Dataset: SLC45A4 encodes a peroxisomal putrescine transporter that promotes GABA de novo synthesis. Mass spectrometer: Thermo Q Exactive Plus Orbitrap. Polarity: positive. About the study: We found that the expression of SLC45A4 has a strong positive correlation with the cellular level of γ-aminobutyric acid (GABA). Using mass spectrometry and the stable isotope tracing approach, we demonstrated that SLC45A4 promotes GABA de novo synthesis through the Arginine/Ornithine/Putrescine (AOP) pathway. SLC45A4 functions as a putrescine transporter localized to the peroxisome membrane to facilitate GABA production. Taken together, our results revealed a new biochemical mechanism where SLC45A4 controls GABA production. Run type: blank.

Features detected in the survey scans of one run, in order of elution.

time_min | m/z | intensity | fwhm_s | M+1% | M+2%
2.02 | 112.979 | 2.5e4 | 3 | - | -
2.02 | 229.068 | 4.6e4 | 25 | - | -
2.02 | 199.169 | 4.4e4 | 35 | - | -
2.02 | 185.080 | 4.1e4 | 33 | - | -
2.02 | 240.144 | 4.0e4 | 31 | - | -
2.02 | 221.138 | 3.7e4 | 13 | - | -
2.02 | 252.144 | 3.7e4 | 68 | - | -
2.02 | 372.065 | 3.5e4 | 17 | - | -
2.02 | 322.294 | 3.2e4 | 12 | - | -
2.02 | 197.960 | 2.5e4 | 5 | - | -
2.02 | 394.353 | 2.5e4 | 2 | - | -
2.03 | 338.218 | 3.7e4 | 14 | - | -
2.03 | 269.208 | 3.4e4 | 23 | - | -
2.03 | 403.232 | 3.4e4 | 16 | - | -
2.03 | 279.969 | 3.1e4 | 5 | - | -
2.03 | 182.009 | 3.0e4 | 26 | - | -
2.03 | 120.966 | 2.9e4 | 2 | - | -
2.03 | 363.171 | 2.9e4 | 4 | - | -
2.03 | 438.378 | 2.8e4 | 3 | - | -
2.03 | 222.148 | 2.6e4 | 2 | - | -
2.03 | 289.236 | 2.5e4 | 3 | - | -
2.03 | 95.061 | 2.5e4 | 5 | - | -
2.04 | 262.112 | 4.6e4 | 41 | - | -
2.04 | 220.169 | 4.4e4 | 10 | - | -
2.04 | 354.284 | 4.2e4 | 12 | - | -
2.04 | 250.177 | 3.8e4 | 38 | - | -
2.04 | 521.326 | 3.5e4 | 3 | - | -
2.04 | 332.861 | 3.3e4 | 7 | - | -
2.04 | 266.232 | 3.3e4 | 9 | - | -
2.04 | 266.159 | 3.0e4 | 12 | - | -
2.04 | 196.004 | 2.8e4 | 7 | - | -
2.04 | 337.314 | 2.8e4 | 4 | - | -
2.04 | 306.299 | 2.8e4 | 13 | - | -
2.04 | 75.100 | 2.7e4 | 7 | - | -
2.04 | 153.091 | 2.6e4 | 11 | - | -
2.04 | 249.169 | 4.2e4 | 20 | - | -
2.04 | 532.160 | 3.6e4 | 22 | - | -
2.04 | 94.045 | 3.5e4 | 10 | - | -
2.04 | 464.373 | 3.3e4 | 14 | - | -
2.04 | 384.295 | 3.2e4 | 4 | - | -
2.04 | 82.053 | 3.2e4 | 101 | - | -
2.04 | 374.062 | 3.1e4 | 13 | - | -
2.04 | 350.289 | 2.9e4 | 7 | - | -
2.05 | 148.993 | 4.0e4 | 12 | - | -
2.05 | 224.149 | 4.0e4 | 12 | - | -
2.05 | 181.169 | 3.8e4 | 18 | - | -
2.05 | 207.124 | 3.6e4 | 10 | - | -
2.05 | 292.211 | 3.2e4 | 4 | - | -
2.05 | 123.117 | 2.6e4 | 4 | - | -
2.05 | 214.180 | 4.6e4 | 17 | - | -
2.05 | 165.091 | 4.2e4 | 222 | - | -
2.05 | 211.173 | 4.1e4 | 11 | - | -
2.05 | 408.229 | 4.1e4 | 11 | - | -
2.05 | 350.326 | 3.8e4 | 18 | - | -
2.05 | 236.200 | 3.6e4 | 6 | - | -
2.05 | 355.259 | 2.9e4 | 9 | - | -
2.05 | 364.341 | 2.9e4 | 4 | - | -
2.05 | 286.200 | 2.7e4 | 3 | - | -
2.06 | 247.153 | 4.7e4 | 17 | - | -
2.06 | 247.968 | 4.6e4 | 50 | - | -
2.06 | 140.107 | 4.2e4 | 25 | - | -
2.06 | 246.170 | 4.2e4 | 14 | - | -
2.06 | 309.282 | 4.1e4 | 23 | - | -
2.06 | 207.969 | 4.1e4 | 5 | - | -
2.06 | 123.941 | 4.1e4 | 9 | - | -
2.06 | 186.112 | 4.0e4 | 17 | - | -
2.06 | 186.148 | 4.0e4 | 25 | - | -
2.06 | 460.269 | 3.6e4 | 12 | - | -
2.06 | 216.979 | 3.5e4 | 2 | - | -
2.06 | 232.936 | 3.3e4 | 9 | - | -
2.06 | 172.112 | 3.2e4 | 21 | - | -
2.07 | 194.154 | 4.7e4 | 16 | - | -
2.07 | 201.002 | 4.5e4 | 10 | - | -
2.07 | 284.170 | 4.4e4 | 5 | - | -
2.07 | 149.117 | 4.3e4 | 7 | - | -
2.07 | 227.211 | 4.2e4 | 21 | - | -
2.07 | 125.107 | 4.1e4 | 19 | - | -
2.07 | 543.339 | 4.1e4 | 6 | - | -
2.07 | 181.133 | 3.9e4 | 16 | - | -
2.07 | 196.118 | 3.9e4 | 18 | - | -
2.07 | 152.128 | 3.8e4 | 7 | - | -
2.07 | 211.023 | 3.7e4 | 13 | - | -
2.07 | 165.102 | 3.6e4 | 14 | - | -
2.07 | 384.325 | 3.6e4 | 19 | - | -
2.07 | 264.180 | 3.4e4 | 12 | - | -
2.07 | 254.175 | 3.4e4 | 10 | - | -
2.07 | 141.983 | 3.3e4 | 4 | - | -
2.07 | 129.018 | 3.3e4 | 21 | - | -
2.07 | 152.948 | 3.2e4 | 15 | - | -
2.07 | 447.282 | 3.2e4 | 2 | - | -
2.07 | 175.133 | 3.2e4 | 10 | - | -
2.07 | 224.164 | 3.1e4 | 11 | - | -
2.07 | 266.005 | 2.9e4 | 9 | - | -
2.07 | 312.931 | 2.7e4 | 5 | - | -
2.07 | 324.201 | 4.6e4 | 21 | - | -
2.07 | 267.195 | 4.6e4 | 25 | - | -
2.07 | 464.234 | 4.4e4 | 16 | - | -
2.07 | 565.352 | 4.1e4 | 7 | - | -
2.07 | 180.102 | 4.1e4 | 10 | - | -
2.07 | 312.201 | 4.1e4 | 6 | - | -
2.07 | 230.916 | 4.0e4 | 4 | - | -
2.07 | 136.112 | 4.0e4 | 7 | - | -
2.07 | 200.968 | 3.8e4 | 3 | - | -
2.07 | 198.148 | 3.7e4 | 18 | - | -
2.07 | 210.028 | 3.7e4 | 3 | - | -
2.07 | 202.013 | 3.3e4 | 7 | - | -
2.07 | 141.066 | 3.3e4 | 9 | - | -
2.07 | 142.086 | 3.3e4 | 12 | - | -
2.07 | 155.106 | 3.2e4 | 51 | - | -
2.07 | 201.975 | 3.2e4 | 3 | - | -
2.07 | 126.091 | 3.2e4 | 3 | - | -
2.07 | 123.081 | 2.9e4 | 4 | - | -
2.07 | 256.263 | 2.8e4 | 9 | - | -
2.07 | 271.115 | 2.8e4 | 7 | - | -
2.07 | 97.065 | 2.7e4 | 4 | - | -
2.08 | 223.154 | 4.7e4 | 7 | - | -
2.08 | 491.308 | 4.7e4 | 4 | - | -
2.08 | 204.102 | 4.6e4 | 13 | - | -
2.08 | 154.122 | 4.5e4 | 12 | - | -
2.08 | 248.185 | 4.5e4 | 8 | - | -
2.08 | 587.365 | 4.4e4 | 4 | - | -
2.08 | 268.930 | 4.2e4 | 19 | - | -
2.08 | 172.169 | 4.2e4 | 60 | - | -
2.08 | 142.976 | 4.1e4 | 14 | - | -
2.08 | 469.295 | 3.9e4 | 3 | - | -
2.08 | 296.170 | 3.8e4 | 27 | - | -
2.08 | 513.321 | 3.8e4 | 3 | - | -
2.08 | 216.128 | 3.6e4 | 15 | - | -
2.08 | 164.107 | 3.5e4 | 10 | - | -
2.08 | 171.138 | 3.4e4 | 3 | - | -
2.08 | 198.112 | 3.4e4 | 12 | - | -
2.08 | 107.070 | 3.3e4 | 21 | - | -
2.08 | 189.148 | 3.1e4 | 2 | - | -
2.08 | 250.164 | 2.9e4 | 9 | - | -
2.09 | 268.175 | 4.5e4 | 11 | - | -
2.09 | 111.039 | 4.1e4 | 11 | - | -
2.09 | 180.138 | 3.7e4 | 34 | - | -
2.09 | 158.117 | 3.6e4 | 22 | - | -
2.09 | 210.149 | 3.3e4 | 12 | - | -
2.09 | 109.101 | 3.2e4 | 21 | - | -
2.09 | 144.102 | 3.1e4 | 13 | - | -
2.09 | 179.118 | 3.1e4 | 8 | - | -
2.09 | 210.112 | 3.0e4 | 4 | - | -
2.09 | 162.091 | 2.9e4 | 3 | - | -
2.09 | 249.967 | 2.9e4 | 2 | - | -
2.09 | 227.164 | 2.8e4 | 15 | - | -
2.09 | 272.221 | 2.5e4 | 4 | - | -
2.09 | 268.980 | 4.3e4 | 12 | - | -
2.09 | 254.159 | 3.9e4 | 8 | - | -
2.09 | 358.200 | 3.9e4 | 70 | - | -
2.09 | 225.109 | 3.8e4 | 7 | - | -
2.09 | 332.316 | 3.7e4 | 3 | - | -
2.09 | 227.953 | 3.6e4 | 10 | - | -
2.09 | 535.334 | 3.6e4 | 3 | - | -
2.09 | 360.362 | 3.4e4 | 2 | - | -
2.09 | 105.996 | 3.0e4 | 11 | - | -
2.09 | 300.216 | 2.9e4 | 3 | - | -
2.09 | 302.305 | 2.8e4 | 3 | - | -
2.10 | 242.284 | 4.2e4 | 4 | - | -
2.10 | 166.122 | 3.5e4 | 13 | - | -
2.10 | 230.139 | 3.4e4 | 4 | - | -
2.10 | 95.086 | 3.2e4 | 11 | - | -
2.10 | 305.158 | 3.1e4 | 2 | - | -
2.10 | 344.352 | 4.4e4 | 3 | - | -
2.10 | 343.295 | 4.4e4 | 4 | - | -
2.10 | 224.212 | 4.0e4 | 3 | - | -
2.10 | 214.216 | 3.8e4 | 3 | - | -
2.10 | 286.201 | 3.6e4 | 10 | - | -
2.10 | 202.216 | 3.5e4 | 2 | - | -
2.10 | 185.117 | 3.4e4 | 11 | - | -
2.10 | 112.076 | 3.4e4 | 4 | - | -
2.10 | 182.190 | 3.0e4 | 3 | - | -
2.10 | 183.174 | 2.8e4 | 2 | - | -
2.10 | 283.175 | 2.6e4 | 2 | - | -
2.11 | 98.060 | 4.5e4 | 6 | - | -
2.11 | 270.315 | 4.2e4 | 3 | - | -
2.11 | 84.064 | 3.9e4 | 106 | - | -
2.11 | 174.185 | 3.2e4 | 4 | - | -
2.12 | 157.170 | 4.7e4 | 4 | - | -
2.12 | 139.086 | 2.8e4 | 4 | - | -
2.12 | 437.345 | 2.8e4 | 4 | - | -
2.12 | 476.305 | 2.8e4 | 4 | - | -
2.13 | 167.118 | 3.0e4 | 4 | - | -
2.13 | 111.055 | 3.0e4 | 16 | - | -
2.14 | 305.948 | 4.6e4 | 13 | - | -
2.14 | 289.248 | 4.0e4 | 6 | - | -
2.14 | 179.994 | 2.8e4 | 7 | - | -
2.14 | 183.102 | 2.3e4 | 2 | - | -
2.15 | 347.959 | 3.9e4 | 25 | - | -
2.15 | 168.946 | 2.7e4 | 7 | - | -
2.15 | 144.927 | 2.5e4 | 12 | - | -
2.15 | 215.223 | 2.4e4 | 5 | - | -
2.16 | 316.126 | 2.1e4 | 3 | - | -
2.17 | 296.956 | 4.5e4 | 65 | - | -
2.17 | 187.191 | 4.5e4 | 25 | - | -
2.17 | 129.052 | 4.4e4 | 12 | - | -
2.17 | 141.066 | 2.6e4 | 12 | - | -
2.17 | 245.194 | 2.3e4 | 4 | - | -
2.17 | 392.347 | 4.1e4 | 39 | - | -
2.17 | 302.243 | 3.0e4 | 4 | - | -
2.17 | 281.951 | 2.6e4 | 15 | - | -
2.17 | 103.087 | 2.5e4 | 19 | - | -
2.18 | 278.955 | 4.4e4 | 65 | - | -
2.18 | 207.027 | 3.7e4 | 92 | - | -
2.18 | 80.050 | 2.7e4 | 53 | - | -
2.18 | 225.997 | 4.2e4 | 85 | - | -
2.18 | 107.120 | 3.7e4 | 86 | - | -
2.19 | 208.075 | 4.1e4 | 178 | - | -
2.19 | 115.118 | 2.8e4 | 7 | - | -
2.19 | 107.071 | 2.3e4 | 10 | - | -
2.20 | 129.139 | 4.5e4 | 49 | - | -
2.20 | 248.004 | 3.2e4 | 34 | - | -
2.20 | 445.383 | 2.7e4 | 8 | - | -
2.20 | 237.169 | 2.1e4 | 2 | - | -
2.21 | 159.185 | 4.8e4 | 92 | - | -
2.21 | 378.959 | 4.3e4 | 37 | - | -
2.21 | 249.001 | 4.1e4 | 41 | - | -
2.21 | 337.983 | 3.2e4 | 63 | - | -
2.21 | 120.966 | 3.2e4 | 18 | - | -
2.21 | 238.937 | 3.4e4 | 56 | - | -
2.21 | 362.982 | 3.4e4 | 38 | - | -
2.21 | 316.226 | 2.8e4 | 13 | - | -
2.21 | 502.973 | 2.6e4 | 18 | - | -
2.21 | 232.657 | 2.5e4 | 13 | - | -
2.21 | 426.987 | 2.5e4 | 12 | - | -
2.22 | 83.050 | 2.7e4 | 9 | - | -
2.23 | 196.952 | 2.6e4 | 20 | - | -
2.23 | 307.062 | 2.6e4 | 9 | - | -
2.23 | 282.191 | 2.3e4 | 2 | - | -
2.23 | 423.944 | 3.8e4 | 68 | - | -
2.23 | 301.140 | 2.3e4 | 16 | - | -
2.24 | 322.005 | 4.8e4 | 165 | - | -
2.24 | 265.176 | 3.0e4 | 40 | - | -
2.24 | 95.061 | 2.9e4 | 14 | - | -
2.24 | 331.002 | 2.6e4 | 36 | - | -
2.24 | 294.206 | 2.2e4 | 2 | - | -
2.25 | 399.177 | 2.1e4 | 3 | - | -
2.25 | 181.982 | 3.8e4 | 79 | - | -
2.25 | 112.087 | 3.5e4 | 64 | - | -
2.25 | 226.072 | 2.8e4 | 19 | - | -
2.26 | 132.065 | 2.8e4 | 17 | - | -
2.26 | 237.944 | 2.5e4 | 6 | - | -
2.26 | 144.175 | 2.3e4 | 7 | - | -
2.26 | 202.144 | 2.3e4 | 5 | - | -
2.26 | 127.123 | 2.2e4 | 6 | - | -
2.26 | 176.996 | 4.3e4 | 174 | - | -
2.26 | 286.941 | 2.6e4 | 6 | - | -
2.26 | 185.117 | 2.4e4 | 10 | - | -
2.26 | 128.071 | 2.1e4 | 9 | - | -
2.27 | 141.983 | 3.2e4 | 142 | - | -
2.27 | 125.107 | 2.7e4 | 22 | - | -
2.28 | 316.125 | 2.5e4 | 3 | - | -
2.28 | 181.169 | 2.4e4 | 3 | - | -
2.28 | 186.148 | 2.3e4 | 5 | - | -
2.28 | 226.047 | 2.4e4 | 10 | - | -
2.29 | 165.001 | 4.5e4 | 67 | - | -
2.29 | 132.089 | 2.3e4 | 7 | - | -
2.30 | 167.118 | 2.5e4 | 3 | - | -
2.30 | 142.086 | 2.4e4 | 31 | - | -
2.30 | 372.318 | 2.4e4 | 2 | - | -
2.30 | 109.101 | 2.1e4 | 6 | - | -
2.30 | 239.665 | 3.4e4 | 21 | - | -
2.30 | 149.013 | 2.1e4 | 5 | - | -
2.31 | 282.190 | 2.3e4 | 3 | - | -
2.31 | 183.102 | 2.2e4 | 7 | - | -
2.31 | 180.995 | 2.4e4 | 8 | - | -
2.31 | 238.180 | 2.3e4 | 15 | - | -
2.31 | 285.188 | 2.2e4 | 5 | - | -
2.31 | 452.321 | 2.2e4 | 3 | - | -
2.32 | 266.006 | 3.3e4 | 100 | - | -
2.32 | 240.999 | 3.1e4 | 54 | - | -
2.32 | 316.125 | 2.5e4 | 6 | - | -
2.32 | 144.102 | 2.3e4 | 6 | - | -
2.33 | 286.201 | 2.1e4 | 4 | - | -
2.33 | 339.970 | 2.9e4 | 41 | - | -
2.33 | 320.895 | 2.9e4 | 46 | - | -
2.33 | 188.092 | 2.2e4 | 5 | - | -
2.33 | 151.123 | 2.2e4 | 6 | - | -
2.34 | 280.979 | 3.9e4 | 181 | - | -
2.34 | 207.078 | 2.5e4 | 20 | - | -
2.34 | 88.051 | 2.1e4 | 4 | - | -
2.34 | 230.175 | 2.1e4 | 6 | - | -
2.35 | 162.969 | 2.1e4 | 2 | - | -
2.35 | 91.055 | 2.5e4 | 3 | - | -
2.36 | 286.248 | 3.5e4 | 122 | - | -
2.36 | 172.112 | 2.7e4 | 30 | - | -
2.36 | 179.994 | 2.2e4 | 2 | - | -
2.37 | 322.258 | 2.3e4 | 6 | - | -
2.37 | 249.978 | 2.1e4 | 3 | - | -
2.38 | 249.169 | 2.3e4 | 16 | - | -
2.38 | 237.944 | 2.2e4 | 6 | - | -
2.39 | 341.941 | 4.5e4 | 186 | - | -
2.40 | 496.956 | 4.5e4 | 173 | - | -
2.40 | 126.022 | 4.1e4 | 179 | - | -
2.40 | 101.079 | 2.8e4 | 50 | - | -
2.40 | 268.930 | 2.5e4 | 4 | - | -
2.40 | 356.989 | 2.4e4 | 7 | - | -
2.40 | 192.944 | 2.3e4 | 4 | - | -
2.41 | 164.115 | 2.4e4 | 9 | - | -
2.41 | 141.066 | 3.0e4 | 10 | - | -
2.41 | 324.041 | 2.1e4 | 10 | - | -
2.42 | 249.205 | 2.4e4 | 13 | - | -
2.43 | 196.004 | 2.2e4 | 10 | - | -
2.43 | 210.149 | 2.1e4 | 10 | - | -
2.43 | 173.128 | 2.5e4 | 9 | - | -
2.43 | 226.047 | 2.3e4 | 6 | - | -
2.45 | 445.383 | 2.6e4 | 26 | - | -
2.45 | 185.117 | 2.5e4 | 6 | - | -
2.45 | 130.123 | 2.2e4 | 5 | - | -
2.45 | 127.123 | 2.1e4 | 7 | - | -
2.45 | 246.169 | 2.3e4 | 6 | - | -
2.46 | 112.076 | 2.5e4 | 13 | - | -
2.46 | 237.169 | 2.3e4 | 6 | - | -
2.46 | 384.325 | 2.3e4 | 8 | - | -
2.46 | 312.362 | 2.2e4 | 2 | - | -
2.47 | 135.080 | 2.4e4 | 6 | - | -
2.48 | 413.265 | 2.6e4 | 19 | - | -
2.48 | 168.138 | 2.2e4 | 8 | - | -
2.48 | 256.263 | 2.2e4 | 6 | - | -
2.48 | 162.969 | 2.1e4 | 8 | - | -
2.48 | 184.024 | 2.1e4 | 3 | - | -
2.49 | 202.143 | 2.9e4 | 35 | - | -
2.49 | 279.093 | 2.2e4 | 8 | - | -
2.49 | 221.138 | 2.1e4 | 2 | - | -
2.50 | 323.189 | 2.4e4 | 13 | - | -
2.50 | 316.226 | 2.6e4 | 28 | - | -
2.50 | 107.071 | 2.5e4 | 11 | - | -
2.50 | 183.078 | 2.3e4 | 3 | - | -
2.51 | 133.101 | 3.1e4 | 36 | - | -
2.51 | 186.185 | 2.6e4 | 3 | - | -
2.51 | 180.995 | 2.3e4 | 12 | - | -
2.52 | 569.936 | 2.7e4 | 11 | - | -
2.52 | 200.164 | 2.5e4 | 12 | - | -
2.52 | 246.170 | 2.3e4 | 2 | - | -
2.52 | 264.180 | 2.2e4 | 5 | - | -
2.52 | 188.092 | 2.2e4 | 12 | - | -
2.53 | 120.966 | 2.2e4 | 2 | - | -
2.53 | 373.175 | 2.1e4 | 3 | - | -
2.53 | 538.880 | 2.1e4 | 3 | - | -
2.53 | 103.087 | 2.1e4 | 3 | - | -
2.53 | 324.237 | 2.4e4 | 16 | - | -
2.53 | 284.294 | 2.0e4 | 6 | - | -
2.54 | 198.148 | 2.5e4 | 11 | - | -
2.54 | 452.321 | 2.3e4 | 2 | - | -
2.54 | 175.985 | 2.1e4 | 5 | - | -
2.55 | 173.128 | 2.6e4 | 5 | - | -
2.55 | 232.657 | 2.5e4 | 9 | - | -
2.55 | 195.031 | 2.4e4 | 10 | - | -
2.55 | 164.115 | 2.3e4 | 11 | - | -
2.55 | 298.986 | 2.2e4 | 4 | - | -
2.55 | 286.201 | 2.3e4 | 7 | - | -
2.56 | 282.191 | 2.5e4 | 16 | - | -
2.56 | 247.153 | 2.3e4 | 12 | - | -
2.56 | 162.969 | 2.2e4 | 3 | - | -
2.56 | 83.050 | 2.1e4 | 3 | - | -
2.56 | 129.018 | 2.0e4 | 6 | - | -
2.56 | 185.117 | 2.7e4 | 8 | - | -
2.57 | 322.258 | 2.4e4 | 10 | - | -
2.57 | 184.024 | 2.3e4 | 3 | - | -
2.57 | 268.930 | 2.2e4 | 4 | - | -
2.57 | 420.318 | 2.1e4 | 3 | - | -
2.58 | 189.970 | 2.3e4 | 6 | - | -
2.59 | 249.206 | 2.6e4 | 18 | - | -
2.59 | 254.159 | 2.4e4 | 5 | - | -
2.59 | 248.169 | 2.4e4 | 5 | - | -
2.60 | 280.175 | 2.6e4 | 27 | - | -
2.60 | 289.292 | 2.4e4 | 14 | - | -
2.60 | 384.325 | 2.2e4 | 7 | - | -
2.60 | 128.071 | 2.1e4 | 7 | - | -
2.60 | 312.362 | 2.5e4 | 9 | - | -
2.61 | 180.995 | 2.5e4 | 4 | - | -
2.61 | 256.263 | 2.2e4 | 9 | - | -
2.61 | 324.041 | 2.6e4 | 3 | - | -
2.62 | 226.047 | 2.5e4 | 6 | - | -
2.62 | 282.894 | 2.5e4 | 5 | - | -
2.62 | 257.099 | 2.4e4 | 22 | - | -
2.62 | 250.177 | 2.2e4 | 6 | - | -
2.62 | 150.063 | 2.2e4 | 11 | - | -
2.62 | 129.018 | 2.1e4 | 3 | - | -
2.63 | 196.952 | 2.3e4 | 11 | - | -
2.63 | 323.189 | 2.2e4 | 3 | - | -
2.63 | 237.944 | 2.1e4 | 8 | - | -
2.64 | 449.336 | 2.7e4 | 17 | - | -
2.64 | 249.169 | 2.5e4 | 20 | - | -
2.65 | 182.138 | 2.8e4 | 41 | - | -
2.65 | 186.185 | 2.4e4 | 11 | - | -
2.65 | 83.050 | 2.6e4 | 17 | - | -
2.66 | 285.188 | 2.2e4 | 3 | - | -
2.67 | 296.170 | 3.1e4 | 176 | - | -
2.67 | 480.978 | 2.9e4 | 32 | - | -
2.67 | 128.071 | 2.4e4 | 7 | - | -
2.67 | 137.025 | 2.1e4 | 3 | - | -
2.68 | 141.066 | 3.2e4 | 11 | - | -
2.68 | 186.148 | 2.8e4 | 8 | - | -
2.68 | 112.076 | 2.3e4 | 23 | - | -
2.68 | 164.115 | 2.3e4 | 9 | - | -
2.68 | 204.102 | 2.2e4 | 3 | - | -
2.68 | 175.985 | 2.2e4 | 2 | - | -
2.68 | 239.665 | 2.7e4 | 25 | - | -
2.69 | 210.149 | 2.6e4 | 9 | - | -
